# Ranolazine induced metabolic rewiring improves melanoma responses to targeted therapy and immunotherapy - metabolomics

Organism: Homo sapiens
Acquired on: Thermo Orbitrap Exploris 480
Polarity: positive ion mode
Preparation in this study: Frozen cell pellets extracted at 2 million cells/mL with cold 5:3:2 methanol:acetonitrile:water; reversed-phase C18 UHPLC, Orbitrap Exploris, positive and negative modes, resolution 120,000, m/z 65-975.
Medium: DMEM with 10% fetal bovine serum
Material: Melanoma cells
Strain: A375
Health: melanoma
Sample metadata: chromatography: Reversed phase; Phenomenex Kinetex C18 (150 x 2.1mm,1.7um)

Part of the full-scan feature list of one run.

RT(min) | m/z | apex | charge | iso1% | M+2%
2.24 | 362.290 | 8.1e4 | - | - | -
2.24 | 137.082 | 7.8e4 | - | - | -
2.24 | 249.182 | 7.5e4 | - | - | -
2.24 | 456.353 | 5.2e4 | - | - | -
2.24 | 175.131 | 5.1e4 | - | - | -
2.24 | 180.081 | 5.1e4 | - | - | -
2.24 | 408.332 | 5.0e4 | - | - | -
2.24 | 329.230 | 3.8e4 | - | - | -
2.25 | 99.092 | 3.0e5 | - | - | -
2.25 | 302.233 | 2.3e5 | 1 | 18 | -
2.25 | 345.264 | 9.7e4 | - | - | -
2.25 | 155.993 | 7.7e4 | - | - | -
2.25 | 368.301 | 6.6e4 | - | - | -
2.25 | 307.248 | 6.6e4 | - | - | -
2.25 | 324.275 | 5.1e4 | - | - | -
2.25 | 114.091 | 5.0e4 | - | - | -
2.25 | 726.506 | 4.2e4 | - | - | -
2.25 | 127.106 | 4.1e4 | - | - | -
2.25 | 224.989 | 4.0e4 | - | - | -
2.25 | 526.293 | 3.2e5 | 1 | 29 | -
2.25 | 205.017 | 3.2e5 | - | - | -
2.25 | 367.246 | 2.3e5 | 1 | 25 | -
2.25 | 504.096 | 1.8e5 | - | - | -
2.25 | 227.201 | 1.4e5 | - | - | -
2.25 | 99.014 | 1.2e5 | - | - | -
2.25 | 263.222 | 1.2e5 | - | - | -
2.25 | 227.124 | 9.4e4 | - | - | -
2.25 | 400.748 | 7.9e4 | - | - | -
2.25 | 386.733 | 6.8e4 | - | - | -
2.25 | 801.055 | 6.6e4 | - | - | -
2.25 | 188.000 | 5.4e4 | - | - | -
2.25 | 785.085 | 5.0e4 | - | - | -
2.25 | 224.012 | 4.9e4 | - | - | -
2.25 | 441.277 | 4.7e4 | - | - | -
2.25 | 506.092 | 4.7e4 | - | - | -
2.25 | 299.258 | 2.7e5 | 1 | 25 | -
2.25 | 281.247 | 2.1e5 | - | - | -
2.25 | 322.259 | 7.1e4 | - | - | -
2.25 | 248.148 | 6.7e4 | - | - | -
2.25 | 138.995 | 6.1e4 | - | - | -
2.25 | 772.078 | 5.9e4 | - | - | -
2.25 | 283.227 | 5.0e4 | - | - | -
2.25 | 415.743 | 4.4e4 | - | - | -
2.25 | 139.963 | 3.8e4 | - | - | -
2.26 | 230.211 | 1.2e5 | - | - | -
2.26 | 193.122 | 6.4e4 | - | - | -
2.26 | 378.243 | 4.1e4 | - | - | -
2.26 | 167.070 | 2.7e5 | - | - | -
2.26 | 149.023 | 9.6e4 | - | - | -
2.26 | 112.520 | 7.1e4 | - | - | -
2.26 | 197.154 | 4.7e4 | - | - | -
2.26 | 149.988 | 4.1e4 | - | - | -
2.27 | 182.009 | 2.8e5 | - | - | -
2.27 | 411.740 | 1.0e5 | - | - | -
2.27 | 279.159 | 7.1e4 | - | - | -
2.27 | 424.363 | 4.3e4 | - | - | -
2.27 | 597.379 | 3.7e4 | - | - | -
2.27 | 163.991 | 2.4e5 | - | - | -
2.27 | 132.531 | 1.6e5 | - | - | -
2.27 | 131.035 | 6.1e4 | - | - | -
2.27 | 403.743 | 6.1e4 | - | - | -
2.27 | 209.013 | 4.4e4 | - | - | -
2.28 | 141.959 | 6.5e5 | - | - | -
2.28 | 174.128 | 4.0e5 | - | - | -
2.28 | 776.559 | 1.9e5 | - | - | -
2.28 | 180.990 | 1.1e5 | - | - | -
2.28 | 402.735 | 9.9e4 | - | - | -
2.28 | 327.214 | 9.1e4 | - | - | -
2.28 | 468.390 | 8.9e4 | - | - | -
2.28 | 512.416 | 5.9e4 | - | - | -
2.28 | 414.764 | 5.8e4 | - | - | -
2.28 | 136.022 | 5.5e4 | - | - | -
2.28 | 424.748 | 5.3e4 | - | - | -
2.28 | 378.321 | 5.1e4 | - | - | -
2.28 | 421.767 | 5.1e4 | - | - | -
2.28 | 186.185 | 4.9e4 | - | - | -
2.28 | 802.536 | 4.4e4 | - | - | -
2.28 | 762.544 | 4.2e4 | - | - | -
2.28 | 111.092 | 8.0e5 | - | - | -
2.28 | 112.087 | 6.1e5 | - | - | -
2.28 | 153.113 | 5.3e5 | 1 | 9 | -
2.28 | 99.092 | 3.3e5 | - | - | -
2.28 | 155.129 | 2.9e5 | - | - | -
2.28 | 151.098 | 2.6e5 | - | - | -
2.28 | 95.061 | 2.5e5 | - | - | -
2.28 | 138.103 | 2.5e5 | - | - | -
2.28 | 167.129 | 2.3e5 | - | - | -
2.28 | 165.113 | 2.1e5 | - | - | -
2.28 | 169.145 | 2.1e5 | - | - | -
2.28 | 152.118 | 2.0e5 | - | - | -
2.28 | 72.081 | 1.8e5 | - | - | -
2.28 | 161.082 | 1.8e5 | - | - | -
2.28 | 109.076 | 1.7e5 | - | - | -
2.28 | 101.107 | 1.7e5 | - | - | -
2.28 | 114.103 | 1.5e5 | - | - | -
2.28 | 154.134 | 1.5e5 | - | - | -
2.28 | 125.107 | 1.4e5 | - | - | -
2.28 | 131.082 | 1.3e5 | - | - | -
2.28 | 175.098 | 1.3e5 | - | - | -
2.28 | 207.018 | 1.3e5 | - | - | -
2.28 | 194.140 | 1.2e5 | - | - | -
2.28 | 180.124 | 1.1e5 | - | - | -
2.28 | 160.074 | 1.1e5 | - | - | -
2.28 | 139.098 | 5.7e4 | - | - | -
2.28 | 188.093 | 5.3e4 | - | - | -
2.28 | 413.756 | 4.7e4 | - | - | -
2.28 | 400.242 | 4.5e4 | - | - | -
2.28 | 305.232 | 4.4e4 | - | - | -
2.28 | 89.071 | 3.8e4 | - | - | -
2.28 | 528.309 | 3.8e4 | - | - | -
2.29 | 192.124 | 9.9e4 | - | - | -
2.29 | 155.994 | 7.6e4 | - | - | -
2.29 | 206.140 | 6.7e4 | - | - | -
2.29 | 115.123 | 5.3e4 | - | - | -
2.29 | 181.108 | 4.9e4 | - | - | -
2.29 | 81.046 | 7.6e4 | - | - | -
2.29 | 389.727 | 4.7e4 | - | - | -
2.29 | 278.610 | 4.3e4 | - | - | -
2.29 | 502.293 | 3.4e5 | 1 | 31 | -
2.30 | 179.093 | 3.8e5 | - | - | -
2.30 | 125.071 | 1.9e5 | - | - | -
2.30 | 255.232 | 1.0e5 | - | - | -
2.30 | 121.064 | 1.0e5 | - | - | -
2.30 | 174.090 | 8.0e4 | - | - | -
2.30 | 108.068 | 8.0e4 | - | - | -
2.30 | 354.285 | 5.8e4 | - | - | -
2.30 | 189.113 | 4.8e4 | - | - | -
2.30 | 640.421 | 4.5e4 | - | - | -
2.30 | 204.124 | 4.3e4 | - | - | -
2.30 | 91.505 | 1.1e5 | - | - | -
2.30 | 602.448 | 5.7e4 | - | - | -
2.30 | 805.558 | 4.7e4 | - | - | -
2.31 | 447.180 | 6.3e5 | 1 | 30 | -
2.31 | 526.223 | 5.4e5 | 1 | 36 | -
2.31 | 90.008 | 2.8e5 | - | - | -
2.31 | 490.223 | 2.5e5 | 1 | 31 | -
2.31 | 111.522 | 1.8e5 | - | - | -
2.31 | 469.162 | 1.6e5 | - | - | -
2.31 | 558.421 | 9.1e4 | - | - | -
2.31 | 112.519 | 7.4e4 | - | - | -
2.31 | 566.111 | 5.9e4 | - | - | -
2.31 | 114.017 | 4.7e4 | - | - | -
2.31 | 485.136 | 4.4e4 | - | - | -
2.31 | 234.097 | 4.2e4 | - | - | -
2.31 | 297.242 | 1.1e5 | - | - | -
2.31 | 514.395 | 8.3e4 | - | - | -
2.31 | 281.267 | 5.3e4 | - | - | -
2.32 | 470.369 | 8.1e4 | - | - | -
2.32 | 298.347 | 5.7e4 | - | - | -
2.32 | 730.574 | 4.5e4 | - | - | -
2.32 | 402.191 | 4.2e4 | - | - | -
2.33 | 209.154 | 3.6e5 | - | - | -
2.33 | 280.264 | 3.1e5 | - | - | -
2.33 | 139.988 | 1.8e5 | - | - | -
2.33 | 554.288 | 1.3e5 | 1 | 28 | -
2.33 | 183.988 | 9.7e4 | - | - | -
2.33 | 426.343 | 9.7e4 | - | - | -
2.33 | 178.109 | 8.5e4 | - | - | -
2.33 | 140.118 | 2.1e5 | - | - | -
2.33 | 401.341 | 1.8e5 | - | - | -
2.33 | 382.316 | 1.6e5 | - | - | -
2.33 | 387.272 | 8.8e4 | - | - | -
2.33 | 130.134 | 6.8e4 | - | - | -
2.33 | 165.991 | 4.8e4 | - | - | -
2.33 | 86.097 | 4.5e4 | - | - | -
2.33 | 536.166 | 4.3e4 | - | - | -
2.33 | 173.137 | 3.9e4 | - | - | -
2.34 | 338.290 | 1.7e5 | - | - | -
2.34 | 343.246 | 9.0e4 | - | - | -
2.34 | 321.264 | 8.9e4 | - | - | -
2.34 | 243.136 | 5.4e4 | - | - | -
2.34 | 294.264 | 1.6e5 | - | - | -
2.34 | 299.219 | 1.4e5 | - | - | -
2.34 | 345.185 | 7.2e4 | - | - | -
2.34 | 123.055 | 5.0e4 | - | - | -
2.34 | 277.237 | 1.7e5 | - | - | -
2.34 | 340.357 | 1.2e5 | - | - | -
2.34 | 402.345 | 5.9e4 | - | - | -
2.34 | 449.327 | 5.1e4 | - | - | -
2.34 | 415.743 | 3.9e4 | - | - | -
2.35 | 417.345 | 6.1e5 | 1 | 25 | -
2.35 | 267.172 | 3.8e5 | - | - | -
2.35 | 198.185 | 3.5e5 | 2 | 22 | -
2.35 | 235.169 | 2.7e5 | - | - | -
2.35 | 219.195 | 9.3e4 | - | - | -
2.35 | 313.237 | 5.3e4 | - | - | -
2.35 | 308.168 | 5.1e4 | - | - | -
2.35 | 249.185 | 4.6e4 | - | - | -
2.35 | 692.523 | 3.9e4 | - | - | -
2.36 | 206.101 | 2.2e5 | - | - | -
2.36 | 232.112 | 4.0e4 | - | - | -
2.36 | 393.261 | 3.9e4 | - | - | -
2.36 | 614.405 | 4.1e5 | 1 | 39 | -
2.36 | 766.538 | 3.4e5 | - | - | -
2.36 | 357.300 | 3.2e5 | 1 | 17 | -
2.36 | 188.000 | 2.3e5 | - | - | -
2.36 | 528.309 | 1.8e5 | 1 | 31 | -
2.36 | 397.292 | 1.6e5 | - | - | -
2.36 | 335.219 | 1.5e5 | - | - | -
2.36 | 619.361 | 1.3e5 | 1 | 37 | -
2.36 | 204.138 | 1.2e5 | - | - | -
2.36 | 296.258 | 1.2e5 | - | - | -
2.36 | 375.311 | 9.7e4 | - | - | -
2.36 | 112.520 | 9.5e4 | - | - | -
2.36 | 318.240 | 6.3e4 | - | - | -
2.36 | 339.290 | 5.7e4 | - | - | -
2.36 | 749.589 | 5.2e4 | - | - | -
2.36 | 545.365 | 5.2e4 | - | - | -
2.36 | 677.424 | 5.0e4 | - | - | -
2.36 | 413.266 | 4.3e4 | - | - | -
2.37 | 163.098 | 6.8e5 | 1 | 7 | -
2.37 | 123.079 | 5.3e5 | - | - | -
2.37 | 95.061 | 4.3e5 | - | - | -
2.37 | 122.071 | 4.0e5 | - | - | -
2.37 | 136.087 | 3.1e5 | - | - | -
2.37 | 98.071 | 3.0e5 | - | - | -
2.37 | 96.068 | 2.4e5 | - | - | -
2.37 | 365.136 | 2.3e5 | 1 | 36 | -
2.37 | 107.061 | 1.7e5 | - | - | -
2.37 | 125.071 | 1.7e5 | - | - | -
2.37 | 96.056 | 1.6e5 | - | - | -
2.37 | 152.082 | 1.4e5 | - | - | -
2.37 | 148.087 | 1.2e5 | - | - | -
2.37 | 330.264 | 1.2e5 | - | - | -
2.37 | 135.079 | 1.1e5 | - | - | -
2.37 | 138.066 | 1.0e5 | - | - | -
2.37 | 200.093 | 9.2e4 | - | - | -
2.37 | 121.064 | 8.5e4 | - | - | -
2.37 | 71.060 | 8.2e4 | - | - | -
2.37 | 68.049 | 7.3e4 | - | - | -
2.37 | 162.104 | 5.9e4 | - | - | -
2.37 | 343.154 | 5.7e4 | - | - | -
2.37 | 84.044 | 5.2e4 | - | - | -
2.37 | 164.118 | 5.0e4 | - | - | -
2.37 | 189.113 | 4.7e4 | - | - | -
2.37 | 84.056 | 4.6e4 | - | - | -
2.37 | 150.128 | 3.9e4 | - | - | -
2.37 | 722.512 | 3.8e4 | - | - | -
2.37 | 149.082 | 1.9e5 | - | - | -
2.37 | 166.097 | 1.6e5 | - | - | -
2.37 | 100.063 | 1.5e5 | - | - | -
2.37 | 163.075 | 1.1e5 | - | - | -
2.38 | 193.145 | 4.7e4 | - | - | -
2.38 | 269.138 | 4.2e4 | - | - | -
2.38 | 128.118 | 8.3e5 | - | - | -
2.38 | 99.092 | 2.8e5 | - | - | -
2.38 | 139.123 | 5.6e4 | - | - | -
2.38 | 139.098 | 5.3e4 | - | - | -
2.38 | 73.076 | 4.8e4 | - | - | -
2.38 | 156.150 | 4.6e4 | - | - | -
2.38 | 112.095 | 4.1e4 | - | - | -
2.38 | 355.284 | 7.7e5 | 1 | 22 | -
2.38 | 262.163 | 4.3e5 | 2 | 34 | -
2.38 | 227.410 | 1.5e5 | - | - | -
2.38 | 282.676 | 1.2e5 | 2 | 42 | -
2.38 | 300.290 | 5.6e4 | - | - | -
2.38 | 414.307 | 4.8e4 | - | - | -
2.38 | 367.246 | 4.2e4 | - | - | -
2.38 | 226.012 | 4.0e4 | - | - | -
2.39 | 421.233 | 7.1e5 | 1 | 19 | -
2.39 | 530.288 | 2.5e5 | 1 | 26 | -
2.39 | 200.201 | 1.5e5 | - | - | -
2.39 | 660.490 | 1.5e5 | 1 | 37 | -
2.39 | 383.204 | 8.2e4 | - | - | -
2.39 | 676.421 | 7.7e4 | - | - | -
2.39 | 600.926 | 6.8e4 | 2 | 90 | -
2.39 | 431.179 | 5.3e4 | - | - | -
2.39 | 666.552 | 5.0e4 | - | - | -
2.39 | 444.308 | 4.0e4 | - | - | -
2.39 | 616.463 | 2.2e5 | 1 | 32 | -
2.39 | 306.264 | 8.4e4 | - | - | -
2.39 | 502.280 | 5.1e4 | - | - | -
2.40 | 572.437 | 3.9e5 | 1 | 33 | -
2.40 | 577.392 | 8.8e4 | - | - | -
2.40 | 784.583 | 7.2e4 | - | - | -
2.40 | 801.620 | 5.1e4 | - | - | -
2.40 | 838.630 | 4.5e4 | - | - | -
2.40 | 263.163 | 3.8e4 | - | - | -
2.41 | 533.366 | 7.6e4 | - | - | -
2.41 | 112.520 | 7.1e4 | - | - | -
2.41 | 329.270 | 4.2e4 | - | - | -
2.41 | 528.411 | 4.0e5 | 1 | 35 | -
2.41 | 99.014 | 7.2e4 | - | - | -
2.41 | 131.035 | 3.8e4 | - | - | -
2.42 | 484.385 | 6.1e5 | 1 | 27 | -
2.42 | 136.087 | 2.5e5 | - | - | -
2.42 | 489.340 | 1.6e5 | - | - | -
2.42 | 141.066 | 5.5e4 | - | - | -
2.42 | 162.090 | 5.1e4 | - | - | -
2.42 | 149.023 | 5.6e5 | 1 | 8 | -
2.42 | 373.295 | 4.7e5 | 1 | 22 | -
2.42 | 70.065 | 1.8e5 | - | - | -
2.42 | 205.086 | 1.8e5 | - | - | -
2.42 | 208.069 | 1.2e5 | - | - | -
2.42 | 318.042 | 6.7e4 | - | - | -
2.43 | 440.358 | 6.2e5 | 1 | 25 | -
2.43 | 445.314 | 2.2e5 | 1 | 19 | -
2.43 | 258.243 | 8.3e4 | - | - | -
2.43 | 524.361 | 4.7e4 | - | - | -
2.43 | 396.332 | 6.3e5 | 1 | 23 | -
2.43 | 401.287 | 3.5e5 | 1 | 19 | -
2.43 | 311.179 | 8.5e4 | - | - | -
2.43 | 502.348 | 8.1e4 | - | - | -
2.43 | 379.305 | 6.8e4 | - | - | -
2.43 | 269.248 | 4.5e4 | - | - | -
2.43 | 352.306 | 4.7e5 | 1 | 23 | -
2.44 | 390.322 | 7.2e5 | 1 | 20 | -
2.44 | 357.261 | 3.1e5 | 1 | 21 | -
2.44 | 335.279 | 1.9e5 | - | - | -
2.44 | 234.624 | 1.5e5 | - | - | -
2.44 | 308.280 | 3.7e5 | 1 | 19 | -
2.44 | 313.235 | 3.6e5 | - | - | -
2.44 | 291.253 | 2.8e5 | 1 | 17 | -
2.44 | 480.335 | 8.7e4 | - | - | -
2.44 | 411.251 | 8.5e4 | - | - | -
2.44 | 460.799 | 5.3e4 | - | - | -
2.44 | 145.986 | 5.1e4 | - | - | -
2.44 | 255.137 | 4.8e4 | - | - | -
2.45 | 787.545 | 4.0e4 | - | - | -
2.46 | 558.288 | 7.5e4 | - | - | -
2.46 | 854.586 | 3.9e4 | - | - | -
2.46 | 700.572 | 2.1e5 | 1 | 41 | -
2.46 | 680.480 | 1.7e5 | 1 | 48 | -
2.46 | 556.303 | 1.4e5 | 1 | 25 | -
2.46 | 663.454 | 1.2e5 | - | - | -
2.46 | 722.554 | 9.0e4 | 1 | 43 | -
2.46 | 410.732 | 7.3e4 | - | - | -
2.46 | 408.293 | 4.9e4 | - | - | -
2.46 | 810.559 | 4.6e4 | - | - | -
2.46 | 820.585 | 4.4e4 | - | - | -
2.46 | 415.743 | 4.3e4 | - | - | -
2.46 | 563.244 | 3.9e4 | - | - | -
2.47 | 516.296 | 6.9e4 | - | - | -
2.47 | 371.183 | 4.6e4 | - | - | -
2.47 | 155.993 | 4.5e4 | - | - | -
2.47 | 788.047 | 4.4e4 | - | - | -
2.48 | 90.008 | 1.6e5 | - | - | -
2.48 | 126.103 | 8.0e5 | 1 | 9 | -
2.48 | 123.079 | 7.9e5 | 1 | 5 | 5
2.48 | 111.092 | 7.0e5 | - | - | -
2.48 | 97.076 | 6.6e5 | - | - | -
2.48 | 163.098 | 5.9e5 | 1 | 7 | -
2.48 | 112.087 | 5.4e5 | - | - | -
2.48 | 99.092 | 3.2e5 | - | - | -
2.48 | 122.071 | 3.2e5 | - | - | -
2.48 | 98.071 | 2.3e5 | - | - | -
2.48 | 125.090 | 2.2e5 | - | - | -
2.48 | 140.118 | 2.1e5 | - | - | -
2.48 | 152.118 | 1.8e5 | - | - | -
2.48 | 72.081 | 1.8e5 | - | - | -
2.48 | 96.068 | 1.8e5 | - | - | -
2.48 | 176.106 | 1.8e5 | - | - | -
2.48 | 114.103 | 1.7e5 | - | - | -
2.48 | 161.082 | 1.4e5 | - | - | -
2.48 | 202.109 | 1.4e5 | - | - | -
2.48 | 179.129 | 1.4e5 | - | - | -
2.48 | 125.107 | 1.3e5 | - | - | -
2.48 | 107.061 | 1.2e5 | - | - | -
2.48 | 177.113 | 1.2e5 | - | - | -
2.48 | 100.039 | 1.1e5 | - | - | -
2.48 | 135.079 | 1.0e5 | - | - | -
2.48 | 82.053 | 1.0e5 | - | - | -
2.48 | 129.066 | 9.9e4 | - | - | -
2.48 | 148.087 | 9.8e4 | - | - | -
2.48 | 121.064 | 9.6e4 | - | - | -
2.48 | 115.050 | 9.3e4 | - | - | -
2.48 | 208.156 | 9.2e4 | - | - | -
2.48 | 427.267 | 9.0e4 | - | - | -
2.48 | 722.506 | 8.1e4 | 1 | 45 | -
2.48 | 200.093 | 7.7e4 | - | - | -
2.48 | 193.145 | 7.4e4 | - | - | -
2.48 | 127.123 | 7.2e4 | - | - | -
2.48 | 166.134 | 7.1e4 | - | - | -
2.48 | 197.103 | 6.0e4 | - | - | -
2.48 | 156.150 | 5.5e4 | - | - | -
2.48 | 139.123 | 5.2e4 | - | - | -
2.48 | 108.056 | 4.9e4 | - | - | -
2.48 | 124.051 | 4.8e4 | - | - | -
2.48 | 141.066 | 4.6e4 | - | - | -
2.48 | 183.160 | 4.6e4 | - | - | -
2.48 | 195.160 | 4.2e4 | - | - | -
2.48 | 162.090 | 3.8e4 | - | - | -
2.49 | 678.479 | 9.3e4 | 1 | 43 | -
2.49 | 149.095 | 5.9e4 | - | - | -
2.49 | 139.098 | 5.2e4 | - | - | -
2.49 | 315.174 | 2.0e5 | - | - | -
2.49 | 664.457 | 5.4e4 | - | - | -
2.49 | 440.385 | 5.3e4 | - | - | -
2.49 | 82.056 | 4.2e4 | - | - | -
2.50 | 634.453 | 9.2e4 | 1 | 45 | -
2.50 | 155.994 | 4.5e4 | - | - | -
2.50 | 590.427 | 9.4e4 | 1 | 29 | -
2.50 | 742.496 | 4.8e4 | - | - | -
2.50 | 200.165 | 3.7e4 | - | - | -
2.52 | 659.476 | 1.3e5 | 1 | 35 | -
2.52 | 546.400 | 9.3e4 | 1 | 24 | -
2.52 | 502.374 | 8.1e4 | 1 | 31 | -
2.52 | 143.959 | 4.4e4 | - | - | -
2.52 | 507.329 | 4.0e4 | - | - | -
2.52 | 637.494 | 2.7e5 | 1 | 45 | -
